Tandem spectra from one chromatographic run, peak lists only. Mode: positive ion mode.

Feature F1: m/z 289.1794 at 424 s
strong (>30%): 109.0648 145.1015 187.1117 189.1275 205.1225 213.1277 229.1586 271.1696 289.1801
medium (5-30%): 107.0855 119.0857 133.1013 151.0754 173.0963 183.1172 185.1326 211.1479 231.1381 243.1385 243.1741 253.1611 271.1343

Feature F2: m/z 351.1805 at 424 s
strong (>30%): 95.0494 101.0599 107.0856 109.0650 119.0858 121.1011 155.0705 159.1168 165.0914 245.1529 269.1541 287.1642 305.1749 315.1585 333.1697 333.2072 351.1790
medium (5-30%): 93.0700 133.1013 157.1011 173.1329 259.1700

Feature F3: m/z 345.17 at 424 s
strong (>30%): 345.1683
medium (5-30%): 119.0857 133.1017 157.1016 281.1536 299.1645 309.1477 327.1590 327.1967
weak (<5%): 93.0701 105.0700 107.0857 121.1016 145.1017 171.1169 181.1011 197.1326 239.1435 253.1594 285.1107 285.1480 287.1252

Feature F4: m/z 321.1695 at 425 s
strong (>30%): 257.1541 303.1590 321.1686
medium (5-30%): 107.0855 121.1014 123.0803 133.1017 145.1013 157.1013 159.1172 173.1325 175.1119 187.1122 211.1484 215.1436 229.1588 243.1380 261.1487 275.1640 285.1487 285.1847 303.1953

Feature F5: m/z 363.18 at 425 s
strong (>30%): 363.1792
medium (5-30%): 107.0858 109.0650 109.1013 119.0857 121.1014 133.1013 157.1010 161.0962 171.1171 203.1070 243.1382 253.1597 257.1538 271.1696 281.1537 285.1486 299.1640 303.1584 317.1750 327.1595 345.1704

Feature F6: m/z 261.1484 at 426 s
strong (>30%): 159.0808 201.1272 215.1435 243.1375 261.1489
medium (5-30%): 83.0493 105.0699 119.0858 131.0858 145.1014 159.1170 161.0967 171.1169 173.0964 173.1329 177.0915 187.0752 197.1329 205.0864 215.1078 219.1383 243.0985

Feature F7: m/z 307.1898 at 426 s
strong (>30%): 151.0755 207.1382
medium (5-30%): 109.0649 123.0805 189.1275 289.1794 307.1897
weak (<5%): 113.0598 119.0856 127.0755 145.1014 147.0806 149.0962 163.0756 175.0754 193.0860 213.1276 231.1382 233.1174 249.1485 251.1278 271.1693

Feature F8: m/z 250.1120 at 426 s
strong (>30%): 182.0497 250.1122
medium (5-30%): 194.0497
weak (<5%): 134.0462 165.0231

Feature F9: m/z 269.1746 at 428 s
strong (>30%): 97.0650 107.0857 109.1013 125.0963 167.1070 193.1224 233.1537 251.1641
medium (5-30%): 95.0856 99.0806 121.1015 125.0600 133.1013 135.0805 149.0963 163.1122 173.1329 191.1431 205.1224 209.1542 223.1322 269.1739

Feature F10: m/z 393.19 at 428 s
strong (>30%): 329.1749 357.1706 375.1786 393.1882
medium (5-30%): 81.0702 95.0493 95.0856 107.0857 109.1014 119.0857 121.1011 133.1013 145.1018 149.0967 151.0754 171.1168 189.1278 269.1533 283.1693 311.1634 347.1858 375.2228

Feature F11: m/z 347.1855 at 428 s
strong (>30%): 329.1747 347.1844
medium (5-30%): 93.0701 107.0856 109.1014 119.0857 131.0854 133.1013 145.1014 157.1015 159.1171 171.1173 213.1266 227.1437 255.1373 269.1549 283.1691 287.1640 301.1433 301.1796 311.1641 329.1378

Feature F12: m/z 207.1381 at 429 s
strong (>30%): 109.1013 147.1170 151.0756 165.1276 189.1275 207.1382
medium (5-30%): 85.0286 93.0699 105.0700 107.0856 109.0650 119.0856 121.1013 123.0806 123.1169 133.1012 137.0599 139.0755 149.0963 161.1327 171.1168 179.1432

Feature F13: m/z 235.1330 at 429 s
strong (>30%): 151.0757 177.0913 235.1330
medium (5-30%): 119.0856 133.1014 147.1171 175.1120 189.1276 193.1223 217.1227
weak (<5%): 105.0702 107.0856 109.0649 121.1016 123.0807 145.1012 157.1019 161.0964 161.1328 171.1174 173.1330 175.0762

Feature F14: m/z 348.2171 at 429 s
strong (>30%): 143.0857 160.1121 253.1589 312.1956
medium (5-30%): 91.0543 105.0702 117.0699 120.0808 121.0650 123.0806 129.0700 131.0859 141.0702 145.1013 157.1015 174.1276 202.1225 235.1487 252.1760 270.1851 330.1718 330.2097

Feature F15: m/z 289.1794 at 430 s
strong (>30%): 231.1383 271.1692 289.1795
medium (5-30%): 83.0494 85.0650 135.0808 145.1015 147.0806 149.0964 159.1170 171.1170 173.0962 175.0756 185.1326 187.1121 189.1277 201.1278 205.1228 213.1277 219.1383 229.1570 247.1673

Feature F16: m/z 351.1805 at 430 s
strong (>30%): 107.0855 109.1014 119.0856 121.1014 159.1172 171.1170 231.1374 245.1538 259.1698 269.1549 287.1651 305.1751 315.1598 333.1704 333.2067 351.1802
medium (5-30%): 95.0856 123.0807 145.1018 149.0966 187.1117 273.1497

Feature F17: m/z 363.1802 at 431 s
strong (>30%): 299.1640 345.1700 363.1793
medium (5-30%): 81.0702 93.0700 107.0857 119.0858 123.0806 133.1013 145.1015 157.1014 171.1167 185.1327 213.1275 215.1073 257.1544 271.1696 281.1539 285.1482 303.1593 317.1747 327.1589

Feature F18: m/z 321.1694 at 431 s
strong (>30%): 257.1536 303.1586 321.1685
medium (5-30%): 95.0858 107.0858 109.1013 119.0855 121.1012 145.1013 149.0961 159.1173 171.1170 173.0962 173.1329 201.1276 215.1434 229.1585 243.1382 261.1488 275.1642 285.1485 303.1952

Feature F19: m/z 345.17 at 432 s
strong (>30%): 345.1683
medium (5-30%): 145.1017 157.1012 171.1134 271.1684 281.1532 287.1261 299.1638 309.1483 327.1588 327.1976
weak (<5%): 95.0492 105.0701 107.0858 119.0859 131.0858 133.1013 135.0806 159.1172 253.1587 285.1490 299.0706

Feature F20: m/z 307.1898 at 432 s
strong (>30%): 151.0757 189.1276 207.1384 261.1849 271.1696 289.1797 307.1899
medium (5-30%): 107.0857 109.0650 119.0856 121.1011 123.0805 133.1014 145.1013 159.1173 173.1325 201.1640 205.1222 243.1386 243.1746 261.1478 289.1434

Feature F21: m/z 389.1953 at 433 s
strong (>30%): 389.1946
medium (5-30%): 93.0701 95.0490 95.0857 107.0857 109.0649 119.0855 145.1013 161.0961 171.1168 185.1327 197.1322 297.1846 307.1690 325.1800 329.1744 343.1546 343.1912 353.1754 371.1463 371.1855 371.2235

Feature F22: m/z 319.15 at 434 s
strong (>30%): 319.1526
medium (5-30%): 107.0857 119.0853 121.1013 133.1015 145.1015 157.1013 159.1175 171.1171 199.1481 203.1067 213.1641 217.1216 227.1431 255.1379 255.1746 259.1326 273.1497 273.1820 283.1695 301.1429 301.1800

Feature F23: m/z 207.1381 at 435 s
strong (>30%): 139.1119 147.0806 189.1276 207.1384
medium (5-30%): 95.0856 97.0649 107.0856 109.0649 109.1014 111.0805 119.0856 121.1013 123.0805 125.0598 133.0649 137.0963 147.1170 149.0963 151.0757 161.0964 161.1327 165.1275

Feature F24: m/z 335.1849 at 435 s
strong (>30%): 317.1749 335.1848
medium (5-30%): 107.0856 119.0858 123.0806 133.1014 145.1015 149.0963 151.0758 159.1171 163.1119 187.1119 189.1277 191.0707 207.1386 229.1232 243.1376 247.1328 271.1696 289.1795 299.1642 317.1382

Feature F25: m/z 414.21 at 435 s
strong (>30%): 81.0702 91.0544 93.0701 105.0700 131.0856 206.0637 224.0744
medium (5-30%): 79.0544 95.0856 107.0858 119.0856 121.1013 133.1015 143.0857 145.1011 157.1013 173.1331 183.1173 204.0485 222.0593 234.0589 253.1953

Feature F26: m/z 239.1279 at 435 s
strong (>30%): 133.1014 161.0964 179.1069
medium (5-30%): 93.0700 105.0700 107.0857 121.0650 135.1170 239.1279
weak (<5%): 91.0543 95.0494 105.0337 109.1013 119.0856 123.0443 137.0599 137.0963 151.1119 155.0527 193.1223 197.1177 221.1173

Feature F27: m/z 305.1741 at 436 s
strong (>30%): 305.1725
medium (5-30%): 107.0856 119.0855 145.1013 151.0755 157.1013 159.1173 161.0963 163.0756 171.1173 173.0963 185.1329 199.1480 227.1432 241.1593 245.1536 247.1330 259.1691 263.1642 269.1536 287.1284 287.1643

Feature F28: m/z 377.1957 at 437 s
strong (>30%): 377.1946
medium (5-30%): 93.0700 107.0853 109.1014 119.0856 133.1012 135.0806 145.1013 149.0961 159.1169 171.1170 173.0963 271.1695 295.1686 299.1648 313.1425 313.1796 331.1603 331.1874 341.1746 359.1482 359.1861

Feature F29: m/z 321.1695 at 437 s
strong (>30%): 257.1537 303.1588 321.1685
medium (5-30%): 93.0700 95.0857 107.0855 119.0857 121.1013 135.0809 157.1004 159.1170 171.1168 175.1122 185.0811 201.1276 215.1435 229.1589 243.1388 261.1490 275.1645 285.1486 303.1951

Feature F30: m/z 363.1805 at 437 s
strong (>30%): 299.1642 345.1700 363.1786
medium (5-30%): 95.0856 107.0855 109.0652 119.0856 133.1015 145.1016 157.1016 159.1170 161.0966 253.1591 257.1545 271.1696 281.1535 285.1484 303.1585 317.1749 327.1586 327.1953 345.2073

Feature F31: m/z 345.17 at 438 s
strong (>30%): 345.1685
medium (5-30%): 81.0701 119.0855 171.1170 175.0758 253.1586 271.1697 281.1537 299.1638 309.1483 327.1588 327.1966
weak (<5%): 95.0858 107.0858 109.0650 109.1012 121.1015 133.1012 135.0807 159.1170 173.0963 327.1210

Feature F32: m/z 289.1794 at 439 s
strong (>30%): 229.1590 271.1696 289.1799
medium (5-30%): 105.0699 107.0857 119.0857 135.0805 143.0857 145.1013 157.1015 159.1171 171.1172 173.0963 183.1167 185.1326 187.1124 189.1286 201.1639 211.1488 213.1278 226.1807 243.1741

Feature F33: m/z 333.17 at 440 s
strong (>30%): 315.1590 333.1685
medium (5-30%): 95.0856 107.0855 109.0649 109.1012 119.0855 133.1013 135.0806 145.1013 157.1017 159.1174 161.0960 171.1173 227.1439 241.1593 255.1387 269.1540 273.1492 287.1644 297.1485 315.1958

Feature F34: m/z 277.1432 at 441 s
strong (>30%): 139.0392 277.1431
medium (5-30%): 95.0492 109.0652 121.1012 133.1012 145.1017 157.1017 159.1168 171.1171 175.0756 175.1112 177.0906 185.1328 189.1278 199.1125 213.1280 217.1225 231.1385 241.1231 259.1331 259.1703

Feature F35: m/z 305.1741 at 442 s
strong (>30%): 173.0964 305.1740
medium (5-30%): 135.0806 149.0964 159.1171 161.0967 163.0757 187.1124 191.1068 195.1015 205.1226 221.1176 227.1436 229.1230 241.1591 245.1539 247.1333 259.1694 269.1543 287.1635
weak (<5%): 109.0651 201.1275

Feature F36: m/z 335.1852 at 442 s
strong (>30%): 317.1747 335.1847
medium (5-30%): 93.0701 121.1012 123.0804 133.1014 137.0598 145.1016 151.0760 157.1017 161.0965 171.1171 175.1124 189.1277 229.1221 243.1382 257.1543 271.1694 289.1443 289.1800 299.1640 317.1381

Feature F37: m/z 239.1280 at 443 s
strong (>30%): 83.0858 107.0857 109.1013 111.0806 125.0962 153.0912 179.1069 181.0862 197.1174 239.1274
medium (5-30%): 93.0700 95.0492 113.0234 123.1171 127.1119 133.1010 137.0962 139.0754 151.1119 161.0963 169.1223 221.1169

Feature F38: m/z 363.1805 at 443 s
strong (>30%): 299.1641 345.1700 363.1787
medium (5-30%): 95.0855 107.0857 109.1012 119.0858 121.1012 133.1013 135.0808 145.1016 157.1015 161.0965 171.1172 173.1329 257.1535 271.1689 281.1533 303.1585 317.1744 327.1593 345.2068

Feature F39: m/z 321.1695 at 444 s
strong (>30%): 257.1541 275.1644 303.1590 321.1686
medium (5-30%): 107.0856 109.0650 109.1015 119.0860 133.1014 145.1016 147.1176 159.1167 173.1329 175.1120 197.1325 215.1438 229.1589 243.1383 261.1487 285.1483 285.1848 303.1950

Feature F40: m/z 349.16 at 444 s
strong (>30%): 151.0757 285.1539 285.1850 303.1586 313.1798 331.1535 331.1906 349.1628
medium (5-30%): 93.0699 95.0492 107.0856 119.0857 133.1015 145.1013 149.0963 159.1168 173.1330 187.1119 215.1073 257.1546 303.1958 313.1430

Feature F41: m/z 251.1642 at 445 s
strong (>30%): 107.0856 135.0806 137.0963 149.0963 173.1326 177.0913 187.1485 191.1432 215.1433 233.1538 251.1644
medium (5-30%): 81.0700 93.0699 95.0857 121.0650 121.1015 123.0803 133.1014 145.1016 147.1172 191.1068 205.1589

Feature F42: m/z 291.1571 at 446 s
strong (>30%): 291.1572
medium (5-30%): 85.0650 95.0858 107.0856 109.0649 109.1012 119.0858 121.1011 135.0802 145.1014 155.1068 157.1017 159.1177 161.1329 171.1174 185.1322 217.1223 219.1381 231.1380 245.1537 273.1486 273.1850

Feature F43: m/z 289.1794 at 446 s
strong (>30%): 149.0964 151.0758 189.1277 207.1381 271.1696 289.1797
medium (5-30%): 109.0648 135.0807 145.1012 157.1014 159.1172 171.1173 173.0963 215.1434 229.1224 229.1585 231.1374 243.1372 243.1746 253.1588 271.0968 271.1334

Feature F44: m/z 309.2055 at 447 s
strong (>30%): 151.0756 291.1956 309.2058
medium (5-30%): 93.0701 95.0856 107.0857 109.0651 109.1013 111.0805 119.0858 123.0807 133.1016 157.1018 177.0912 189.1275 207.1380 235.1329 245.1536 263.1632 273.1489 273.1854 291.1596

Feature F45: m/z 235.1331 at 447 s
strong (>30%): 179.0705 217.1229 235.1328
medium (5-30%): 81.0699 83.0493 99.0442 105.0698 107.0857 119.0856 121.1014 133.0648 133.1013 135.0802 147.1171 149.0965 151.0755 171.1171 175.0758 175.1120 177.0912 189.1278 193.1224

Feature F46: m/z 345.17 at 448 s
strong (>30%): 345.1683
medium (5-30%): 299.1640 327.1586
weak (<5%): 81.0701 93.0702 95.0857 107.0858 109.0649 119.0859 131.0854 133.1015 135.0805 157.1014 171.1165 203.1063 211.1484 239.1432 253.1585 281.1534 285.1476 309.1482 327.1963

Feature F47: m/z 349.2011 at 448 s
strong (>30%): 349.2003
medium (5-30%): 81.0703 107.0856 109.0651 119.0859 121.1012 123.0804 145.1013 149.0967 151.0754 159.1173 171.1171 187.1117 189.1276 215.1078 271.1697 285.1484 285.1848 303.1589 313.1797 331.1536 331.1908

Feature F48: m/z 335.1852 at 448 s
strong (>30%): 271.1693 317.1749 335.1848
medium (5-30%): 107.0856 109.0650 109.1016 119.0855 121.1012 123.0805 131.0858 133.1011 149.0962 151.0755 159.1170 171.1170 187.1124 243.1384 271.1334 275.1644 289.1800 299.1640 317.1384

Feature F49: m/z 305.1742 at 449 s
strong (>30%): 259.1691 287.1640 305.1736
medium (5-30%): 107.0854 109.0651 119.0858 121.1014 145.1012 149.0964 151.0757 157.1013 159.1171 161.0966 171.1170 173.0962 185.1329 217.1588 227.1437 241.1586 245.1539 269.1537 287.1277

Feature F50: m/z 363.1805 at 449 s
strong (>30%): 345.1700 363.1789
medium (5-30%): 81.0701 93.0700 95.0491 107.0855 121.1012 133.1013 145.1012 157.1015 159.1168 171.1169 211.1485 257.1549 271.1696 281.1538 285.1487 299.1641 303.1581 317.1748 327.1590 345.2071

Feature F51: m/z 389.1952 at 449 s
strong (>30%): 389.1944
medium (5-30%): 119.0857 145.1014 161.0967 325.1800 343.1918 353.1753 371.1469 371.1860
weak (<5%): 95.0855 107.0857 109.1017 121.1011 147.0805 159.1173 183.1171 283.1690 297.1853 311.1632 327.1949 329.1757 345.2046

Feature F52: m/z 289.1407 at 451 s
strong (>30%): 261.1462 289.1413
medium (5-30%): 271.1697
weak (<5%): 109.0649 119.0858 133.1014 145.1011 149.0966 159.1172 171.1175 173.0970 183.1172 185.1326 187.1120 189.1272 201.1277 213.1280 229.1587 231.1386 243.1382 243.1747 271.1344

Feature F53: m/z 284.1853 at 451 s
strong (>30%): 113.0962 155.1069
medium (5-30%): 95.0857 97.0650
weak (<5%): 121.1011 137.0960 248.1356 249.1482 267.1588

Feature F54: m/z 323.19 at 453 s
strong (>30%): 85.0650 93.0701 95.0856 97.0649 107.0858 109.0649 119.0856 121.1014 123.0805 133.1014 151.0756 155.1068 159.1170 161.0964 171.1167 173.1326 179.1431 245.1541 259.1697 277.1797 287.1642 305.1748

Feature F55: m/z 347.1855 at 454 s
strong (>30%): 329.1747 347.1844
medium (5-30%): 95.0856 107.0855 119.0858 131.0857 133.1012 137.0214 143.0857 145.1017 159.1163 161.0965 185.1332 227.1435 255.1741 265.1595 269.1534 273.1852 283.1696 287.1639 301.1796 311.1642

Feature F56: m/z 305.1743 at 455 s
strong (>30%): 163.0756 177.1278 181.0862 205.1226 287.1642 305.1740
medium (5-30%): 109.0650 135.0806 151.0758 159.1171 161.0963 179.1067 187.1119 201.1275 221.1176 227.1435 229.1221 241.1591 245.1536 247.1330 259.1693 269.1537

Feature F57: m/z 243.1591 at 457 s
strong (>30%): 169.1226
medium (5-30%): 99.0442 107.0856 109.1013 123.1169 151.1120 225.1488
weak (<5%): 81.0701 85.0650 93.0699 95.0857 113.0598 115.0756 121.1012 125.0962 127.0755 127.1119 165.1276 183.1382 199.1330 207.1384 243.1592

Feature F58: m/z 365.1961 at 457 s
strong (>30%): 219.1382 231.1746 259.1694 277.1797 301.1798 329.1759 347.1859 365.1952
medium (5-30%): 81.0700 125.0600 135.1171 145.1015 149.0963 159.1171 195.1381 229.1230 247.1331 255.1747 283.1692 287.1641 305.1750 319.1906

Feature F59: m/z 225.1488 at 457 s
strong (>30%): 81.0702 99.0442 107.0857 109.1014 121.1015 123.1170 149.0965 165.0915 189.1276 207.1022 207.1383 225.1482
medium (5-30%): 85.0287 95.0856 119.0856 123.0805 125.0962 137.0966 147.1171 165.1277 179.1070 179.1432

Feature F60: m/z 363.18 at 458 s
strong (>30%): 345.1691 363.1785
medium (5-30%): 93.0699 95.0854 107.0857 109.0649 109.1015 119.0857 121.1018 145.1007 149.0963 157.1012 173.1327 183.1171 257.1538 271.1688 281.1535 285.1493 299.1635 317.1747 327.1581 345.2071

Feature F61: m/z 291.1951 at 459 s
strong (>30%): 113.0962 155.1069
medium (5-30%): 93.0700 95.0493 95.0857 97.0649 107.0857 109.0650 111.0805 119.0856 121.0650 121.1015 135.0807 137.0961 189.1283 191.1434 215.1438 233.1539 245.1540 273.1493 273.1852 291.1950

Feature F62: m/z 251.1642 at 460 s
strong (>30%): 177.0912 251.1639
medium (5-30%): 93.0700 95.0856 107.0857 109.1013 121.1014 131.0856 133.1013 135.0806 135.1170 137.0963 145.1013 147.1168 149.0964 163.1120 173.1327 187.1484 191.1433 205.1591 215.1433 233.1541

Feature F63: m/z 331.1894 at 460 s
strong (>30%): 331.1898
medium (5-30%): 177.0906 187.1116 211.1123 229.1221 253.1588 257.1172 271.1693 285.1848 295.1684 313.1790
weak (<5%): 83.0493 107.0858 119.0856 121.0650 123.0808 135.0806 143.0857 149.0961 183.1173 201.1275 267.1745

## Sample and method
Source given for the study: environmental samples
Acquired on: Q Exactive
Method: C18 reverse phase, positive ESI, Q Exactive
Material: seawater dissolved organic matter
Extract: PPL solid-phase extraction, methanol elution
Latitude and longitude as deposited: 34.85 N, 121.53 W
Data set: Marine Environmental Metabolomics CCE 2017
